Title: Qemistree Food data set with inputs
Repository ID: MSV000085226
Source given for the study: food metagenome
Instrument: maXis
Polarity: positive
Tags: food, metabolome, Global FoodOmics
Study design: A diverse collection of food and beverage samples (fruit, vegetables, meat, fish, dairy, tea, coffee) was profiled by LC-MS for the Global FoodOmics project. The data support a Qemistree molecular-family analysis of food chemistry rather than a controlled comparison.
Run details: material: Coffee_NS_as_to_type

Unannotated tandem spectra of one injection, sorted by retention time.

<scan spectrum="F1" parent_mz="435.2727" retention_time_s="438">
<mz_values>347.182 348.184 195.064 182.055 347.114</mz_values>
<intensity_values>1.00 0.20 0.11 0.05 0.05</intensity_values>
</scan>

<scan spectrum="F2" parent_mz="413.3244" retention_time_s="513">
<mz_values>413.323 339.222 337.203 319.201 338.206 163.013 357.235 321.202 410.469 216.976 355.214 340.215 411.475 184.073</mz_values>
<intensity_values>1.00 0.14 0.13 0.07 0.06 0.05 0.05 0.05 0.04 0.04 0.04 0.04 0.04 0.03</intensity_values>
</scan>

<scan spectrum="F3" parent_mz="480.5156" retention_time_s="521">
<mz_values>480.516 184.072</mz_values>
<intensity_values>1.00 0.05</intensity_values>
</scan>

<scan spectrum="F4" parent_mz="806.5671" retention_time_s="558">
<mz_values>549.487 550.493 184.072 146.981 806.569 623.504 239.239 747.495 748.499 237.221 551.495</mz_values>
<intensity_values>1.00 0.27 0.15 0.10 0.10 0.07 0.05 0.05 0.04 0.04 0.04</intensity_values>
</scan>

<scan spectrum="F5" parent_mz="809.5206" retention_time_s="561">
<mz_values>549.488 550.492 184.073 551.492 806.571 146.981 747.492 807.573 239.237 623.501 237.220 748.496</mz_values>
<intensity_values>1.00 0.39 0.32 0.10 0.08 0.07 0.05 0.05 0.05 0.04 0.04 0.04</intensity_values>
</scan>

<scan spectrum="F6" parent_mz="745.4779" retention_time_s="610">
<mz_values>148.997 184.073 745.476 619.469 603.536 599.505 601.516 575.503 621.486 743.579 604.540 620.473 602.525 263.237 617.513 467.253 597.483 600.506 598.491 109.099 622.489 167.009 618.516 337.271 576.508 743.451 465.234 573.490</mz_values>
<intensity_values>1.00 0.85 0.60 0.56 0.53 0.30 0.27 0.24 0.21 0.20 0.19 0.18 0.16 0.16 0.13 0.11 0.11 0.10 0.09 0.09 0.09 0.08 0.08 0.08 0.07 0.07 0.06 0.06</intensity_values>
</scan>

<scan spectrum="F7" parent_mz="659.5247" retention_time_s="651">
<mz_values>659.522 549.492 355.286 409.337 646.576 381.296 550.490 431.316 377.261 571.461 504.517 331.261</mz_values>
<intensity_values>1.00 0.12 0.10 0.08 0.08 0.07 0.07 0.06 0.06 0.05 0.04 0.04</intensity_values>
</scan>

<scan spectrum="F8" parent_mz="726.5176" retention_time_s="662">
<mz_values>599.502 600.507 148.997 337.273 263.237 601.514 723.489 597.482 183.041 575.498 123.116 109.100 245.228</mz_values>
<intensity_values>1.00 0.42 0.19 0.15 0.12 0.12 0.12 0.10 0.07 0.07 0.04 0.04 0.04</intensity_values>
</scan>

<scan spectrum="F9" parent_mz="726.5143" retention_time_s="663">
<mz_values>599.503 600.508 263.236 601.511 597.485 723.488 337.272 148.997 183.040 123.116 95.086 575.496</mz_values>
<intensity_values>1.00 0.34 0.12 0.11 0.10 0.10 0.10 0.10 0.09 0.04 0.04 0.04</intensity_values>
</scan>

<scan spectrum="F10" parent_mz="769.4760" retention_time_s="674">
<mz_values>769.478 599.504 600.505 489.236 325.207 184.071 337.272 467.256 601.509 468.252 263.236 490.231 170.981 183.039 433.220 767.481</mz_values>
<intensity_values>1.00 0.31 0.15 0.10 0.09 0.08 0.08 0.05 0.04 0.03 0.03 0.03 0.03 0.02 0.02 0.02</intensity_values>
</scan>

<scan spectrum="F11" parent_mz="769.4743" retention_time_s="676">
<mz_values>769.476 599.505 600.504 325.212 489.236 467.265 337.275 184.072 170.978 490.241 601.504 195.003 433.206 183.042 338.284 468.254</mz_values>
<intensity_values>1.00 0.29 0.16 0.16 0.14 0.09 0.08 0.07 0.05 0.03 0.03 0.03 0.03 0.02 0.02 0.02</intensity_values>
</scan>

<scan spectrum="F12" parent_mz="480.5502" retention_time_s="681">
<mz_values>480.549 478.539</mz_values>
<intensity_values>1.00 0.06</intensity_values>
</scan>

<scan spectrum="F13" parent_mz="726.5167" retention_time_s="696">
<mz_values>599.504 600.508 337.273 601.511 148.995 723.493 263.237 183.041 597.484 81.069 123.114 109.101 133.099</mz_values>
<intensity_values>1.00 0.38 0.15 0.13 0.13 0.13 0.11 0.11 0.08 0.06 0.06 0.04 0.04</intensity_values>
</scan>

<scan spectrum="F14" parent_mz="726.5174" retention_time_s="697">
<mz_values>599.504 600.506 148.997 337.271 723.489 263.236 601.512 597.487 109.100 95.085 575.497 724.492 183.040 123.118 598.487</mz_values>
<intensity_values>1.00 0.40 0.19 0.12 0.12 0.12 0.10 0.07 0.06 0.05 0.04 0.04 0.04 0.04 0.04</intensity_values>
</scan>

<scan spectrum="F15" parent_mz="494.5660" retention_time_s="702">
<mz_values>494.567 492.554</mz_values>
<intensity_values>1.00 0.12</intensity_values>
</scan>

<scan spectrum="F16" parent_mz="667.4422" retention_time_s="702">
<mz_values>667.447 646.583 504.518 506.528 647.579 648.581 588.571 586.559 505.515 587.561 268.297 488.516 651.431 664.600 649.595 621.417 570.600 652.112 409.270</mz_values>
<intensity_values>1.00 0.34 0.26 0.13 0.13 0.11 0.10 0.10 0.08 0.08 0.08 0.08 0.08 0.06 0.06 0.06 0.05 0.05 0.05</intensity_values>
</scan>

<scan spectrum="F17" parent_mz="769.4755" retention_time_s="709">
<mz_values>769.477 489.236 325.210 467.255 599.514 170.982 490.241 184.071 326.213 600.502 766.633 327.229</mz_values>
<intensity_values>1.00 0.14 0.12 0.10 0.06 0.04 0.04 0.03 0.02 0.02 0.02 0.02</intensity_values>
</scan>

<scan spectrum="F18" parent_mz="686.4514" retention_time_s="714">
<mz_values>686.450 671.442 684.444 533.322 157.120 683.438</mz_values>
<intensity_values>1.00 0.07 0.06 0.06 0.05 0.05</intensity_values>
</scan>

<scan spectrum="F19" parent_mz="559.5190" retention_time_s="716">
<mz_values>559.517 324.325</mz_values>
<intensity_values>1.00 0.02</intensity_values>
</scan>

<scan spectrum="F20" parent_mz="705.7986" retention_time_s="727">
<mz_values>705.798 394.243 690.136 691.124 690.472 423.260 481.301</mz_values>
<intensity_values>1.00 0.10 0.08 0.07 0.06 0.06 0.05</intensity_values>
</scan>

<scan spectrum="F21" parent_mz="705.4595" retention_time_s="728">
<mz_values>705.462 690.132 533.336 690.472 365.221 510.327 690.792 423.269 539.355</mz_values>
<intensity_values>1.00 0.09 0.07 0.07 0.06 0.06 0.06 0.05 0.05</intensity_values>
</scan>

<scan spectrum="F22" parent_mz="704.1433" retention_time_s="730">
<mz_values>690.136 690.466 539.352</mz_values>
<intensity_values>1.00 0.53 0.48</intensity_values>
</scan>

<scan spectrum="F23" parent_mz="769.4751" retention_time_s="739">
<mz_values>769.478 489.227 467.249 325.212 184.075 323.191 170.980 468.253 326.218 465.238</mz_values>
<intensity_values>1.00 0.10 0.07 0.05 0.05 0.04 0.04 0.03 0.03 0.03</intensity_values>
</scan>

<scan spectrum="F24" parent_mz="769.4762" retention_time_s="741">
<mz_values>769.477 467.252 489.235 325.211 219.280 170.974</mz_values>
<intensity_values>1.00 0.13 0.10 0.07 0.04 0.03</intensity_values>
</scan>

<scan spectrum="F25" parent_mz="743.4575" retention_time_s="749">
<mz_values>148.997 621.486 743.460 599.504 622.494 600.503 467.255 465.234 337.272 263.236 601.513 123.116 325.211 621.393 741.436 639.471 487.230</mz_values>
<intensity_values>1.00 0.81 0.77 0.58 0.21 0.16 0.14 0.10 0.07 0.06 0.06 0.06 0.06 0.06 0.05 0.05 0.05</intensity_values>
</scan>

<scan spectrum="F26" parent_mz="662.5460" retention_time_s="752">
<mz_values>662.539 383.314 646.576 405.295 504.514 551.505 586.559 486.503 552.507 384.321 573.480 377.267 528.517 239.240 647.567 648.580 570.566 587.542</mz_values>
<intensity_values>1.00 0.42 0.26 0.24 0.23 0.21 0.14 0.12 0.12 0.12 0.11 0.11 0.10 0.10 0.10 0.08 0.07 0.07</intensity_values>
</scan>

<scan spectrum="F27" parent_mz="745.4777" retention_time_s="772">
<mz_values>745.476 148.997 621.483 743.458 599.505 299.198 170.979 469.267 463.221 622.490 491.247 441.239 327.224 601.519 623.498 467.256 600.508 465.236 624.501 489.234 575.502 485.266 263.233 442.244 466.244 443.251 492.253 470.271</mz_values>
<intensity_values>1.00 0.22 0.14 0.10 0.06 0.06 0.05 0.05 0.05 0.04 0.04 0.04 0.04 0.04 0.04 0.03 0.03 0.03 0.02 0.02 0.02 0.02 0.01 0.01 0.01 0.01 0.01 0.01</intensity_values>
</scan>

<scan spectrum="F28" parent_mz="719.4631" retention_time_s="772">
<mz_values>148.997 597.486 575.503 719.460 576.508 598.487 595.472 167.007 469.269 441.238 573.489 299.196 574.488 463.218 596.476 717.446 301.210 459.245 615.497 265.253 465.233 183.039</mz_values>
<intensity_values>1.00 0.71 0.67 0.49 0.22 0.16 0.15 0.12 0.11 0.10 0.09 0.07 0.05 0.05 0.05 0.05 0.05 0.05 0.05 0.05 0.04 0.04</intensity_values>
</scan>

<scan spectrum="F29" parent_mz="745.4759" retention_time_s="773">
<mz_values>745.476 148.996 743.462 621.484 463.220 491.250 170.979 599.502 299.194 469.264 623.507 600.509 622.488 441.238 327.228 467.250 301.209 489.235 349.198 328.231 465.236 601.512 263.239 575.501 167.008 470.276 492.260 325.213</mz_values>
<intensity_values>1.00 0.13 0.10 0.09 0.08 0.07 0.07 0.07 0.05 0.05 0.05 0.03 0.03 0.03 0.03 0.03 0.02 0.02 0.02 0.02 0.02 0.02 0.02 0.02 0.01 0.01 0.01 0.01</intensity_values>
</scan>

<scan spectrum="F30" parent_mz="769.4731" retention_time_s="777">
<mz_values>769.478 489.237 325.208 467.258 327.229 491.245 469.263 170.981</mz_values>
<intensity_values>1.00 0.12 0.09 0.08 0.06 0.06 0.05 0.05</intensity_values>
</scan>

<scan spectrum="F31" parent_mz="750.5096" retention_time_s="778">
<mz_values>747.488 148.997 623.500 621.487 748.494 750.511 601.517 625.517 624.502 599.502 622.492 167.009 746.481 467.248 469.265 600.505 602.526 603.541</mz_values>
<intensity_values>1.00 0.94 0.37 0.32 0.31 0.21 0.18 0.16 0.14 0.13 0.12 0.10 0.10 0.09 0.07 0.06 0.05 0.05</intensity_values>
</scan>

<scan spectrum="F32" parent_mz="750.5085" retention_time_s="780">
<mz_values>148.997 747.488 623.504 748.495 621.487 750.514 601.516 624.505 625.511 746.481 599.506 467.256 622.495 469.265 602.522 603.541 167.008 468.252 600.506</mz_values>
<intensity_values>1.00 0.83 0.32 0.24 0.23 0.22 0.18 0.15 0.13 0.12 0.10 0.09 0.07 0.07 0.07 0.06 0.06 0.05 0.05</intensity_values>
</scan>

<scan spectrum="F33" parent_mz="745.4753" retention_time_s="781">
<mz_values>745.476 148.996 743.460 623.500 469.268 491.247 601.520 327.227 170.979 299.196 463.220 467.256 441.235 621.490 489.234 622.494 602.523 599.506 465.236 492.256 301.211 325.213 624.505 600.503 167.007 470.276 443.251 328.236</mz_values>
<intensity_values>1.00 0.09 0.05 0.05 0.05 0.05 0.04 0.04 0.04 0.04 0.04 0.04 0.03 0.03 0.02 0.02 0.02 0.02 0.02 0.01 0.01 0.01 0.01 0.01 0.01 0.01 0.01 0.01</intensity_values>
</scan>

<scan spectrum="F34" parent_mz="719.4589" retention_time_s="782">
<mz_values>719.460 148.997 575.503 597.485 576.508 441.240 598.488 463.218 167.006 717.443 443.251 301.210 465.236 469.268 299.192</mz_values>
<intensity_values>1.00 0.86 0.60 0.56 0.18 0.13 0.10 0.08 0.08 0.05 0.05 0.05 0.05 0.04 0.04</intensity_values>
</scan>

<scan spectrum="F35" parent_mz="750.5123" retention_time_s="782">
<mz_values>148.996 747.489 623.501 750.513 748.491 621.486 601.515 625.513 624.502 467.255 167.008 746.477 622.487 602.517 469.271 599.509 603.532 600.502 263.235 626.512</mz_values>
<intensity_values>1.00 1.00 0.47 0.30 0.29 0.24 0.17 0.15 0.12 0.12 0.11 0.10 0.10 0.09 0.09 0.08 0.07 0.06 0.05 0.04</intensity_values>
</scan>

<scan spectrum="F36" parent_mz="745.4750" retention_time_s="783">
<mz_values>745.476 148.996 601.518 491.250 623.500 743.462 463.217 327.225 299.195 469.271 621.486 599.501 467.255 170.980 441.238 489.233 600.511 622.490 465.238 443.250 301.212 624.508 602.523 492.254 328.233 325.211 167.007 468.258</mz_values>
<intensity_values>1.00 0.10 0.05 0.05 0.04 0.04 0.04 0.04 0.04 0.04 0.04 0.04 0.03 0.03 0.03 0.02 0.02 0.02 0.01 0.01 0.01 0.01 0.01 0.01 0.01 0.01 0.01 0.01</intensity_values>
</scan>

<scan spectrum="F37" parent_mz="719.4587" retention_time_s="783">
<mz_values>719.460 148.996 575.504 597.486 576.507 598.488 441.237 301.210 463.222 167.006 465.233 443.249 299.194 170.978 577.510 469.266 237.222 595.466 135.117 573.485 717.445 183.042 442.243 467.251</mz_values>
<intensity_values>1.00 0.71 0.61 0.51 0.20 0.12 0.12 0.09 0.07 0.06 0.06 0.06 0.05 0.04 0.04 0.04 0.04 0.03 0.03 0.03 0.03 0.03 0.03 0.03</intensity_values>
</scan>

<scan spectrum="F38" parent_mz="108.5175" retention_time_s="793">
<mz_values>97.009 57.938 99.948 106.013 102.954 88.004</mz_values>
<intensity_values>1.00 0.58 0.31 0.27 0.18 0.17</intensity_values>
</scan>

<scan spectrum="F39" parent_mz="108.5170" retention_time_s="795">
<mz_values>99.948 57.937 97.010 72.936 96.009 90.950 106.015</mz_values>
<intensity_values>1.00 0.54 0.53 0.36 0.34 0.31 0.28</intensity_values>
</scan>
